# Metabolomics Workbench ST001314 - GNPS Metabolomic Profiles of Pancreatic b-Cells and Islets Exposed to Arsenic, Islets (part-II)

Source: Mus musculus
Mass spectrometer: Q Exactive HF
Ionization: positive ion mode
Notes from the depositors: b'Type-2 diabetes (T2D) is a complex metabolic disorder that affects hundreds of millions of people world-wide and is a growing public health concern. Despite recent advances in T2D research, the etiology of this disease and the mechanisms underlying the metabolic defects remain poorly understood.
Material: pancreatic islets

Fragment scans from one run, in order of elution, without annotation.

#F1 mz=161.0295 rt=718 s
(96.9375, 15),
(97.0036, 4),
(113.0187, 14),
(114.9483, 11),
(115.0145, 100),
(119.0163, 7),
(127.0346, 44),
(129.0302, 96),
(132.9586, 15),
(133.0248, 18),
(146.9728, 15),
(147.0160, 10),
(147.0410, 11),
(159.0140, 6)

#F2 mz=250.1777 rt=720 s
(84.9594, 14),
(98.9839, 45),
(188.9684, 36),
(192.9661, 13),
(204.9303, 13),
(205.0104, 37),
(205.9831, 20),
(206.9799, 100),
(218.1229, 46),
(218.9797, 34),
(219.0526, 12),
(221.9065, 12),
(235.9507, 12),
(236.9910, 73)

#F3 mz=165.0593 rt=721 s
(84.9596, 100),
(91.9390, 3),
(102.9702, 16),
(104.9481, 15),
(104.9635, 4),
(105.9648, 3),
(106.9637, 14),
(116.9858, 7),
(120.0199, 16),
(120.9806, 6),
(121.0164, 8),
(134.9963, 8),
(138.0304, 4),
(152.9697, 3)

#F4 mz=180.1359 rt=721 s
(84.9596, 100),
(102.9701, 16),
(116.9857, 9),
(120.9807, 4),
(134.9963, 11)

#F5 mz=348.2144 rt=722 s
(136.0632, 5),
(165.0493, 9),
(166.0501, 3),
(172.0564, 2),
(272.9827, 4),
(319.7513, 2),
(333.8594, 3),
(348.2159, 100)

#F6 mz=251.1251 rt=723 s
(84.9599, 8),
(98.9841, 44),
(188.9694, 35),
(191.0253, 7),
(192.9647, 13),
(205.0091, 44),
(205.1194, 54),
(206.9795, 100),
(207.9819, 11),
(218.9805, 33),
(219.0495, 15),
(220.9954, 9),
(236.9920, 61),
(251.1217, 78)

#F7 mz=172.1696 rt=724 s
(80.9451, 5),
(96.9626, 11),
(98.9559, 2),
(112.9677, 3),
(116.9661, 10),
(130.9818, 13),
(131.9531, 2),
(141.0020, 2),
(144.9974, 8),
(156.9974, 6),
(158.0171, 14),
(158.9642, 4),
(159.0131, 100),
(172.1702, 7)

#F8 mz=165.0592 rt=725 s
(84.9596, 100),
(91.9393, 4),
(102.9702, 14),
(104.9482, 14),
(104.9636, 3),
(105.9648, 4),
(106.9637, 14),
(116.9857, 7),
(120.0200, 15),
(120.9807, 5),
(121.0165, 8),
(134.9965, 7),
(138.0303, 3),
(152.9700, 4)

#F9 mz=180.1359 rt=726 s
(84.9595, 100),
(102.9700, 15),
(116.9856, 9),
(120.9806, 4),
(134.9962, 10)

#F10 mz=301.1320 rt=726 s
(84.9598, 33),
(168.8020, 7),
(210.8940, 9),
(213.0797, 15),
(231.0948, 6),
(239.0942, 7),
(240.9157, 11),
(243.0884, 7),
(251.0957, 16),
(255.1475, 6),
(268.9206, 7),
(269.1087, 58),
(286.9339, 18),
(287.1160, 100)

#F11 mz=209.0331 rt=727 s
(84.9595, 100),
(98.9867, 4),
(100.9582, 3),
(102.9700, 14),
(116.9976, 2),
(120.9807, 3),
(144.9895, 8),
(149.0116, 2),
(162.9583, 2),
(162.9955, 24),
(177.0076, 5),
(181.0023, 3)

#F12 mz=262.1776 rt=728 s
(84.9598, 14),
(173.9043, 1),
(174.9010, 4),
(192.9091, 6),
(205.9366, 2),
(210.9212, 1),
(216.9510, 13),
(220.9081, 2),
(234.9612, 12),
(237.9202, 2),
(238.9170, 2),
(248.9027, 6),
(248.9727, 2),
(262.1797, 100)

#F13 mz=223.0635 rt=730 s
(73.0468, 3),
(84.9592, 6),
(127.9564, 3),
(145.9662, 8),
(149.0220, 5),
(159.9814, 3),
(163.0281, 6),
(163.9769, 6),
(177.9663, 6),
(177.9947, 4),
(191.0223, 6),
(207.0320, 26),
(209.0118, 18),
(223.0631, 100)

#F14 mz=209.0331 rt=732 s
(84.9596, 100),
(98.9863, 4),
(100.9586, 3),
(102.9700, 10),
(131.0011, 2),
(144.9846, 11),
(149.0119, 2),
(153.0912, 2),
(162.9586, 2),
(162.9951, 21),
(177.0084, 3),
(181.0044, 3),
(193.1219, 6)

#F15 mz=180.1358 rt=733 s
(84.9596, 100),
(102.9702, 15),
(116.9858, 9),
(120.9807, 5),
(134.9964, 11)

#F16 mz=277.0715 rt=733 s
(57.0696, 3),
(70.0653, 4),
(84.9595, 5),
(88.0749, 7),
(89.0787, 5),
(107.0894, 3),
(108.0903, 3),
(165.0476, 6),
(231.0502, 4),
(248.9334, 5),
(258.2674, 6),
(259.2709, 6),
(262.9283, 8),
(277.0724, 100)

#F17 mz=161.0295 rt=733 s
(96.9376, 15),
(97.0036, 4),
(113.0188, 15),
(114.9486, 10),
(115.0145, 100),
(119.0166, 6),
(127.0345, 43),
(129.0302, 95),
(132.9583, 13),
(133.0248, 17),
(146.9726, 13),
(147.0157, 9),
(147.0411, 11),
(159.0132, 5)

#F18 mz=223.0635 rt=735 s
(73.0468, 3),
(84.9595, 4),
(127.9556, 3),
(145.9672, 7),
(149.0235, 4),
(159.9820, 3),
(163.0272, 4),
(163.9777, 4),
(177.9666, 5),
(177.9959, 3),
(207.0317, 27),
(209.0107, 19),
(210.0170, 3),
(223.0626, 100)

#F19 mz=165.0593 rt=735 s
(84.9596, 100),
(91.9393, 4),
(102.9703, 13),
(104.9484, 17),
(104.9636, 4),
(105.9648, 4),
(106.9637, 16),
(116.9858, 7),
(120.0200, 18),
(120.9808, 4),
(121.0165, 9),
(134.9965, 7),
(138.0308, 4),
(152.9699, 4)

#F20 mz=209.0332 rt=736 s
(84.9595, 100),
(98.9865, 5),
(100.9578, 3),
(102.9700, 14),
(116.9976, 2),
(120.9805, 3),
(144.9852, 9),
(149.0106, 2),
(162.9588, 2),
(162.9956, 24),
(177.0082, 4),
(181.0027, 3)

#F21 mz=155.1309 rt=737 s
(60.0809, 17),
(80.9924, 3),
(90.9029, 5),
(95.0083, 6),
(99.0030, 10),
(106.9434, 16),
(108.9588, 16),
(113.0187, 100),
(122.9297, 3),
(122.9748, 4),
(123.0032, 10),
(127.0344, 11),
(140.9407, 2),
(141.0134, 55)

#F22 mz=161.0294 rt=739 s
(96.9374, 14),
(97.0037, 4),
(113.0188, 15),
(114.9482, 9),
(115.0144, 100),
(119.0160, 6),
(127.0343, 45),
(129.0300, 96),
(132.9584, 16),
(133.0247, 19),
(146.9722, 13),
(147.0152, 9),
(147.0408, 13),
(159.0124, 5)

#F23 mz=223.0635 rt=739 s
(73.0469, 3),
(84.9597, 4),
(127.9561, 3),
(145.9676, 6),
(149.0238, 3),
(159.9830, 3),
(163.0270, 3),
(163.9779, 3),
(177.9673, 4),
(190.9969, 2),
(191.0260, 2),
(207.0321, 25),
(209.0112, 19),
(223.0629, 100)

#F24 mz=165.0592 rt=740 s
(84.9596, 100),
(91.9393, 4),
(102.9702, 13),
(104.9482, 16),
(104.9635, 4),
(105.9646, 4),
(106.9637, 16),
(116.9859, 7),
(120.0200, 18),
(120.9808, 4),
(121.0164, 9),
(134.9963, 7),
(138.0304, 3),
(152.9700, 4)

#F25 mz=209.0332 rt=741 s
(84.9596, 100),
(98.9865, 4),
(100.9580, 3),
(102.9701, 15),
(120.9808, 4),
(144.9852, 7),
(144.9892, 7),
(162.9595, 3),
(162.9965, 25),
(177.0074, 5),
(181.0033, 4)

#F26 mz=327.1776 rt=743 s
(98.9841, 40),
(174.9920, 11),
(251.0009, 2),
(294.9927, 1),
(296.9731, 1),
(299.0284, 4),
(314.1631, 1),
(317.0410, 2),
(327.1774, 100)

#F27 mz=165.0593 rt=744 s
(84.9596, 100),
(91.9392, 4),
(102.9701, 15),
(104.9483, 16),
(104.9633, 4),
(105.9648, 3),
(106.9636, 16),
(116.9857, 6),
(120.0199, 18),
(120.9806, 6),
(121.0163, 9),
(134.9962, 8),
(138.0304, 4),
(152.9687, 4)

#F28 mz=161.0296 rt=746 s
(96.9375, 14),
(97.0036, 3),
(113.0189, 15),
(114.9484, 10),
(115.0145, 100),
(119.0165, 6),
(127.0345, 44),
(129.0302, 97),
(132.9585, 15),
(133.0248, 19),
(146.9725, 13),
(147.0159, 8),
(147.0409, 14),
(159.0131, 5)

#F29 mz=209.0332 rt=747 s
(84.9596, 100),
(98.9866, 4),
(100.9583, 3),
(102.9702, 15),
(120.9807, 4),
(144.9897, 8),
(149.0104, 2),
(162.9591, 2),
(162.9922, 24),
(177.0071, 5),
(181.0046, 3)

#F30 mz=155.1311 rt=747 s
(60.0809, 14),
(80.9927, 2),
(90.9033, 3),
(95.0082, 7),
(99.0030, 9),
(106.9434, 17),
(108.9588, 16),
(111.0234, 3),
(113.0187, 100),
(122.9746, 4),
(123.0030, 10),
(127.0343, 11),
(140.9406, 3),
(141.0134, 53)

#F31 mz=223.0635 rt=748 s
(73.0470, 3),
(84.9590, 4),
(127.9562, 4),
(145.9664, 5),
(159.9825, 3),
(163.0278, 5),
(163.9771, 3),
(177.9670, 5),
(191.0230, 5),
(207.0324, 27),
(208.0331, 3),
(209.0120, 17),
(217.1135, 4),
(223.0628, 100)

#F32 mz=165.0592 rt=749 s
(70.9802, 3),
(84.9596, 100),
(91.9391, 4),
(102.9701, 14),
(104.9483, 17),
(105.9647, 4),
(106.9636, 17),
(116.9857, 7),
(120.0199, 18),
(120.9805, 5),
(121.0164, 9),
(134.9963, 7),
(138.0302, 4),
(152.9697, 4)

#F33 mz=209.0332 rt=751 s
(84.9596, 100),
(98.9865, 4),
(100.9583, 3),
(102.9702, 16),
(120.9806, 4),
(134.9971, 2),
(144.9895, 7),
(149.0116, 2),
(162.9590, 2),
(162.9957, 23),
(177.0073, 6),
(181.0027, 3)

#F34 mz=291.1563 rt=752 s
(56.9650, 9),
(84.9593, 7),
(137.0560, 3),
(176.0799, 10),
(201.0794, 3),
(213.0796, 15),
(231.0902, 44),
(243.2513, 6),
(245.1118, 8),
(248.9414, 4),
(249.1012, 11),
(261.8882, 5),
(277.9201, 4),
(291.1545, 100)

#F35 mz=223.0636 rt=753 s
(73.0466, 4),
(84.9597, 4),
(127.9560, 4),
(145.9664, 8),
(149.0225, 5),
(163.0278, 7),
(163.9778, 6),
(177.9649, 4),
(177.9949, 3),
(191.0220, 5),
(191.1039, 3),
(207.0318, 23),
(209.0109, 18),
(223.0622, 100)

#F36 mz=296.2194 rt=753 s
(144.9975, 5),
(264.1931, 100),
(265.1964, 6),
(279.2289, 3),
(296.2174, 73)

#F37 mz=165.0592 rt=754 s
(84.9596, 100),
(91.9393, 4),
(102.9702, 14),
(104.9483, 17),
(104.9635, 4),
(105.9646, 4),
(106.9637, 17),
(116.9858, 7),
(120.0200, 21),
(120.9806, 5),
(121.0165, 9),
(134.9963, 7),
(138.0303, 4),
(152.9701, 4)

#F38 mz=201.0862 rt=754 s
(93.9359, 14),
(106.9435, 57),
(108.9591, 84),
(113.0714, 8),
(122.9750, 8),
(124.9529, 10),
(134.9377, 8),
(136.9536, 21),
(154.9646, 100),
(159.0131, 20),
(168.9795, 13),
(172.9757, 15),
(187.0202, 11),
(201.0828, 44)

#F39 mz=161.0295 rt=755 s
(96.9377, 12),
(97.0035, 4),
(113.0188, 15),
(114.9484, 8),
(115.0145, 100),
(119.0161, 6),
(127.0345, 45),
(129.0302, 98),
(132.9585, 13),
(133.0249, 22),
(146.9728, 12),
(147.0152, 8),
(147.0406, 14),
(159.0132, 4)

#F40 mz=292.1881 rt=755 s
(56.9650, 10),
(84.9594, 5),
(213.0813, 4),
(214.0829, 13),
(231.0893, 15),
(232.0494, 3),
(232.0934, 40),
(233.1012, 4),
(246.1098, 7),
(246.9068, 3),
(250.1031, 11),
(261.8895, 6),
(277.9194, 5),
(292.1893, 100)

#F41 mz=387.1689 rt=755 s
(141.0212, 4),
(167.0013, 8),
(185.0116, 40),
(203.0222, 73),
(203.0655, 3),
(217.0369, 5),
(221.0328, 22),
(227.0948, 6),
(245.1049, 19),
(263.1165, 6),
(355.1407, 100),
(369.1949, 13),
(373.1503, 72),
(387.1631, 26)

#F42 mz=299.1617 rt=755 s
(84.9595, 17),
(87.9932, 6),
(94.1089, 5),
(111.0434, 12),
(146.9941, 12),
(147.0625, 6),
(252.8967, 10),
(253.9174, 6),
(267.1330, 8),
(270.9094, 12),
(285.1391, 39),
(299.1648, 100)

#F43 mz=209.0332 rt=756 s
(84.9596, 100),
(98.9864, 4),
(100.9583, 4),
(102.9702, 14),
(120.9811, 3),
(144.9848, 7),
(162.9588, 3),
(162.9954, 25),
(177.0079, 5),
(181.0047, 3)

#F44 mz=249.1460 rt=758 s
(60.0808, 8),
(81.0692, 15),
(84.9596, 11),
(174.8996, 21),
(190.1248, 8),
(192.9096, 27),
(202.8966, 25),
(203.0215, 22),
(210.9205, 7),
(220.9060, 100),
(220.9849, 13),
(221.0325, 17),
(234.9200, 17),
(238.9157, 18)

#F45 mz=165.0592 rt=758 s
(84.9596, 100),
(91.9391, 4),
(102.9701, 15),
(104.9483, 18),
(104.9633, 4),
(105.9647, 4),
(106.9636, 19),
(116.9856, 7),
(120.0199, 20),
(120.9805, 6),
(121.0163, 10),
(134.9963, 7),
(138.0303, 5),
(152.9688, 4)

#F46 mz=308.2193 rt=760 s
(84.9601, 6),
(90.9774, 3),
(218.8683, 4),
(262.9343, 11),
(276.1936, 100),
(276.9405, 2),
(277.1929, 5),
(280.9429, 2),
(281.0570, 3),
(283.0382, 4),
(290.2182, 6),
(299.0629, 3),
(308.2226, 91)

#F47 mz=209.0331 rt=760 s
(84.9596, 100),
(98.9866, 4),
(100.9583, 3),
(102.9701, 14),
(120.9806, 3),
(144.9898, 7),
(149.0108, 2),
(162.9595, 2),
(162.9966, 22),
(177.0080, 5),
(181.0036, 3)

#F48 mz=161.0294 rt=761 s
(96.9376, 15),
(97.0042, 4),
(113.0188, 14),
(114.9484, 8),
(115.0145, 100),
(119.0165, 7),
(127.0345, 41),
(129.0301, 95),
(132.9585, 12),
(133.0248, 17),
(146.9727, 12),
(147.0153, 9),
(147.0406, 12),
(159.0122, 4)

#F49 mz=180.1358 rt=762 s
(84.9596, 100),
(102.9701, 16),
(116.9857, 9),
(120.9807, 4),
(134.9963, 11)

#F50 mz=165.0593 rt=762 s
(84.9596, 100),
(91.9393, 5),
(95.0491, 18),
(102.9702, 13),
(104.9482, 19),
(104.9635, 4),
(106.9637, 19),
(116.9857, 7),
(120.0200, 21),
(120.9810, 5),
(121.0149, 10),
(134.9963, 7),
(149.0595, 6),
(152.9692, 5)

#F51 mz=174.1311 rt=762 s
(98.9593, 21),
(114.9642, 3),
(116.9665, 3),
(117.9660, 3),
(118.0678, 9),
(131.9823, 4),
(132.0814, 10),
(142.9492, 4),
(159.0157, 5),
(159.1045, 3),
(160.0138, 40),
(160.9617, 6),
(161.0100, 21),
(174.1290, 100)

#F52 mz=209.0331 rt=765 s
(84.9596, 100),
(98.9864, 5),
(100.9585, 3),
(102.9701, 13),
(116.9856, 2),
(120.9800, 3),
(144.9839, 8),
(153.0907, 2),
(162.9585, 2),
(162.9951, 23),
(177.0074, 5),
(181.0032, 3)

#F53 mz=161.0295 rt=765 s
(96.9374, 15),
(97.0038, 4),
(113.0187, 14),
(114.9483, 9),
(115.0144, 100),
(119.0164, 5),
(127.0344, 43),
(129.0300, 99),
(132.9585, 13),
(133.0246, 18),
(146.9725, 12),
(147.0151, 9),
(147.0407, 12),
(159.0121, 3)

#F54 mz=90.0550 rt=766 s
(72.0807, 100),
(90.0550, 30)

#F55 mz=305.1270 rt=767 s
(84.9597, 48),
(90.9758, 15),
(114.9704, 22),
(132.9813, 38),
(139.1338, 12),
(140.1421, 10),
(150.9915, 43),
(160.9756, 79),
(169.0005, 9),
(178.9863, 100),
(192.9997, 13),
(218.8652, 9),
(258.8878, 12),
(273.1395, 12)

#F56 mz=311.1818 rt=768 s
(60.0809, 100),
(84.9589, 4),
(209.1162, 3),
(232.9282, 2),
(237.1097, 3),
(264.8722, 2),
(267.1541, 3)

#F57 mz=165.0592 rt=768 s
(84.9596, 100),
(91.9393, 5),
(102.0091, 4),
(102.9702, 14),
(104.9483, 19),
(105.9647, 4),
(106.9637, 20),
(116.9858, 7),
(120.0200, 21),
(120.9807, 6),
(121.0163, 11),
(134.9964, 7),
(138.0307, 5),
(152.9694, 5)

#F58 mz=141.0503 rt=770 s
(82.9470, 4),
(90.0810, 3),
(95.0085, 7),
(96.9625, 7),
(99.0041, 3),
(113.0187, 76),
(123.0556, 4),
(127.0344, 100)

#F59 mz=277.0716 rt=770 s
(84.9595, 7),
(90.9772, 4),
(97.0652, 4),
(140.1390, 6),
(173.0777, 4),
(230.9190, 5),
(231.0493, 6),
(231.0954, 4),
(244.9203, 3),
(248.9357, 5),
(249.9367, 5),
(262.9285, 6),
(262.9856, 4),
(277.0708, 100)

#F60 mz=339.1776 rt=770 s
(84.9584, 2),
(163.0098, 3),
(180.0346, 10),
(221.0741, 14),
(280.0910, 2),
(280.1564, 2),
(293.0350, 2),
(307.1940, 12),
(308.1844, 2),
(311.0459, 14),
(321.1376, 3),
(325.0504, 2),
(329.0540, 3),
(339.1730, 100)

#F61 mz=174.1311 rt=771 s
(98.9594, 25),
(114.9643, 4),
(116.9668, 3),
(117.9664, 3),
(118.0674, 8),
(131.9819, 5),
(132.0813, 11),
(142.9492, 4),
(145.9982, 3),
(159.0155, 5),
(160.0139, 43),
(160.9616, 7),
(161.0099, 21),
(174.1288, 100)

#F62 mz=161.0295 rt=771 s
(96.9374, 13),
(97.0040, 4),
(113.0187, 13),
(114.9480, 9),
(115.0144, 100),
(119.0164, 6),
(127.0343, 43),
(129.0301, 100),
(132.9586, 11),
(133.0246, 16),
(146.9726, 13),
(147.0152, 10),
(147.0411, 12),
(159.0128, 3)

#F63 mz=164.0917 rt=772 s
(72.9370, 20),
(74.9527, 20),
(88.9682, 42),
(90.9475, 21),
(99.9350, 64),
(101.0082, 35),
(104.9632, 100),
(117.9456, 58),
(118.9425, 16),
(119.0188, 93),
(122.9738, 15),
(131.9613, 20),
(132.9581, 33),
(150.9686, 23)

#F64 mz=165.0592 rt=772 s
(70.9801, 4),
(84.9596, 100),
(91.9394, 5),
(102.9701, 13),
(104.9483, 20),
(105.9647, 4),
(106.9636, 20),
(116.9856, 7),
(120.0199, 22),
(120.9806, 5),
(121.0162, 11),
(134.9963, 7),
(138.0303, 5),
(152.9689, 5)

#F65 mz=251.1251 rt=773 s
(84.9591, 14),
(98.9844, 53),
(138.9995, 33),
(188.9698, 30),
(192.9645, 12),
(204.9306, 10),
(205.0110, 45),
(206.9794, 100),
(207.9819, 11),
(218.9827, 30),
(219.0543, 14),
(219.1347, 34),
(222.9399, 10),
(236.9900, 63)

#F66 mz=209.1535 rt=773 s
(84.9596, 100),
(98.9865, 4),
(100.9584, 4),
(102.9702, 15),
(120.9810, 4),
(144.9893, 7),
(149.0109, 2),
(162.9589, 3),
(162.9954, 24),
(177.0072, 6),
(181.0031, 3),
(209.1534, 90)

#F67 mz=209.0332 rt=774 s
(84.9596, 100),
(98.9864, 5),
(100.9581, 3),
(102.9702, 12),
(116.9856, 2),
(120.9806, 3),
(144.9841, 8),
(162.9590, 3),
(162.9954, 22),
(177.0085, 4),
(181.0050, 3)

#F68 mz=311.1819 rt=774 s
(58.0583, 2),
(60.0809, 100),
(84.9586, 9),
(96.1220, 2),
(209.1155, 6),
(232.9253, 5),
(237.1095, 5),
(250.9379, 4),
(253.8985, 3),
(264.8718, 6),
(265.8784, 3),
(279.1550, 4)

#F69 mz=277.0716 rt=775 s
(57.0706, 4),
(69.0704, 5),
(71.0864, 4),
(84.9594, 8),
(95.0853, 4),
(123.0800, 4),
(171.0598, 4),
(220.9075, 5),
(231.0555, 12),
(248.9326, 8),
(262.9291, 11),
(262.9863, 6),
(263.9463, 6),
(277.0712, 100)

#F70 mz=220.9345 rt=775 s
(84.9597, 22),
(86.0587, 3),
(90.9765, 100),
(102.9704, 5),
(106.0862, 38),
(121.1016, 3),
(160.9247, 3),
(163.0307, 3),
(175.0290, 9),
(189.0447, 3),
(192.9827, 16),
(206.9285, 5),
(207.0072, 8),
(207.0536, 5)

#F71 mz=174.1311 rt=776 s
(98.9594, 28),
(114.9639, 3),
(116.9673, 3),
(118.0674, 7),
(131.9819, 5),
(132.0814, 11),
(142.9491, 5),
(145.9977, 3),
(157.9989, 3),
(159.0160, 4),
(160.0140, 45),
(160.9614, 8),
(161.0101, 22),
(174.1288, 100)

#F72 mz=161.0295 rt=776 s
(96.9376, 12),
(97.0038, 5),
(113.0187, 15),
(114.9481, 8),
(115.0145, 99),
(119.0161, 6),
(127.0345, 43),
(129.0301, 100),
(132.9585, 13),
(133.0249, 18),
(146.9732, 12),
(147.0154, 8),
(147.0408, 13),
(159.0133, 4)

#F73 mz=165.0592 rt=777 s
(70.9801, 5),
(84.9596, 100),
(91.9393, 5),
(102.9701, 14),
(104.9483, 20),
(105.9646, 4),
(106.9636, 21),
(116.9857, 8),
(120.0199, 23),
(120.9806, 5),
(121.0163, 12),
(134.9961, 7),
(138.0303, 5),
(152.9691, 5)

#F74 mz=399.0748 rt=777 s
(84.9597, 9),
(105.0334, 20),
(149.0596, 55),
(160.9920, 7),
(179.0014, 27),
(197.0122, 46),
(211.0264, 4),
(215.0226, 11),
(267.0533, 25),
(285.0658, 4),
(353.1286, 19),
(371.0713, 24),
(389.0908, 3),
(399.0737, 100)

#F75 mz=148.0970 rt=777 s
(84.9596, 100),
(88.0756, 4),
(102.9702, 16),
(105.0334, 23),
(116.9858, 3),
(120.9809, 4)

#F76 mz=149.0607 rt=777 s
(56.9424, 7),
(72.9371, 17),
(84.9597, 59),
(85.9634, 25),
(86.9534, 23),
(88.9683, 23),
(90.9477, 16),
(102.9475, 17),
(104.9633, 100),
(106.0368, 9),
(118.9790, 24),
(119.0189, 16),
(122.9740, 24),
(136.9895, 18)

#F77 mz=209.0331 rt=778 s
(84.9596, 100),
(98.9865, 4),
(100.9583, 4),
(102.9702, 16),
(116.9855, 2),
(120.9807, 4),
(134.9972, 2),
(144.9893, 7),
(149.0121, 2),
(162.9594, 4),
(162.9959, 27),
(177.0075, 6),
(181.0036, 4)

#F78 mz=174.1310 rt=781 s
(98.9595, 26),
(114.9641, 4),
(116.9667, 3),
(117.9662, 3),
(118.0675, 7),
(131.9820, 5),
(132.0813, 11),
(142.9498, 4),
(145.9982, 3),
(159.0160, 5),
(160.0140, 41),
(160.9617, 8),
(161.0101, 21),
(174.1287, 100)

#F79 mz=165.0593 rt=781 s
(70.9801, 4),
(84.9596, 100),
(91.9393, 5),
(102.9701, 14),
(104.9483, 21),
(104.9632, 4),
(106.9636, 20),
(116.9857, 7),
(120.0199, 23),
(120.9805, 6),
(121.0163, 12),
(134.9962, 7),
(138.0305, 5),
(152.9687, 4)

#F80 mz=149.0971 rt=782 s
(56.9424, 7),
(72.9370, 16),
(84.9595, 55),
(85.9633, 26),
(86.9538, 23),
(88.9683, 24),
(90.9475, 15),
(102.9475, 17),
(102.9698, 6),
(104.9632, 100),
(118.9789, 24),
(119.0188, 14),
(122.9737, 21),
(136.9894, 18)

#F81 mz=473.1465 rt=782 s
(60.0809, 29),
(409.1742, 49),
(410.1773, 5),
(473.1454, 100)

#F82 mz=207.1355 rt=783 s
(84.9596, 44),
(98.9593, 96),
(128.9573, 10),
(142.9495, 48),
(143.9509, 12),
(146.9675, 29),
(146.9943, 10),
(160.9600, 100),
(164.9765, 26),
(165.0062, 12),
(174.9725, 12),
(178.9574, 52),
(192.9694, 43),
(207.1357, 50)

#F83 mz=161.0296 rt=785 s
(96.9376, 13),
(97.0040, 4),
(113.0188, 15),
(114.9487, 9),
(115.0146, 98),
(119.0165, 6),
(127.0345, 43),
(129.0302, 100),
(132.9587, 12),
(133.0249, 19),
(146.9730, 11),
(147.0150, 9),
(147.0405, 14),
(159.0131, 3)

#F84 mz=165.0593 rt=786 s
(70.9801, 5),
(84.9596, 100),
(91.9394, 5),
(102.0093, 5),
(102.9702, 13),
(104.9483, 22),
(106.9637, 22),
(116.9857, 7),
(120.0200, 24),
(120.9806, 5),
(121.0165, 13),
(134.9963, 6),
(138.0305, 5),
(152.9698, 5)

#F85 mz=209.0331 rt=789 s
(84.9596, 100),
(98.9865, 3),
(100.9582, 4),
(102.9701, 15),
(120.9809, 4),
(144.9846, 7),
(149.0115, 2),
(162.9592, 4),
(162.9956, 25),
(177.0081, 5),
(181.0052, 3)

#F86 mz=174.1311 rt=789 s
(98.9594, 26),
(114.9643, 4),
(117.9662, 4),
(118.0676, 7),
(131.9817, 4),
(132.0812, 11),
(142.9491, 4),
(145.9979, 3),
(159.0153, 5),
(159.1040, 3),
(160.0140, 44),
(160.9614, 8),
(161.0101, 20),
(174.1287, 100)

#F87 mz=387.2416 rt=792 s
(56.9648, 3),
(197.0849, 6),
(215.0951, 29),
(233.1055, 100),
(234.1078, 3),
(247.1212, 10),
(251.1164, 31),
(265.1301, 3),
(341.0612, 2),
(355.1385, 2),
(355.2287, 4),
(369.1935, 3),
(373.2286, 17)

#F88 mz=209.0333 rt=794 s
(84.9596, 100),
(98.9865, 4),
(100.9581, 4),
(102.9702, 14),
(120.9807, 3),
(134.9938, 2),
(144.9845, 7),
(162.9592, 3),
(162.9954, 25),
(177.0069, 6),
(181.0035, 3)

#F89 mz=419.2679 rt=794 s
(90.9762, 3),
(197.0876, 7),
(215.0951, 31),
(233.1057, 100),
(234.1090, 2),
(247.1231, 9),
(251.1160, 30),
(282.9044, 3),
(355.2148, 9),
(361.2330, 3),
(373.2268, 36),
(387.2412, 7),
(391.2408, 12),
(405.2607, 3)

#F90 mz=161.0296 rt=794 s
(96.9375, 12),
(97.0037, 4),
(113.0188, 15),
(114.9484, 8),
(115.0145, 100),
(119.0165, 5),
(127.0345, 47),
(129.0302, 99),
(132.9587, 10),
(133.0247, 18),
(146.9729, 11),
(147.0153, 8),
(147.0409, 13),
(159.0134, 2)

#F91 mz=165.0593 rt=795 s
(70.9802, 5),
(84.9596, 100),
(91.9393, 5),
(102.9702, 14),
(104.9483, 23),
(106.9637, 22),
(116.9857, 8),
(119.0189, 5),
(120.0200, 28),
(120.9806, 6),
(121.0163, 14),
(134.9962, 7),
(138.0303, 6),
(152.9695, 5)
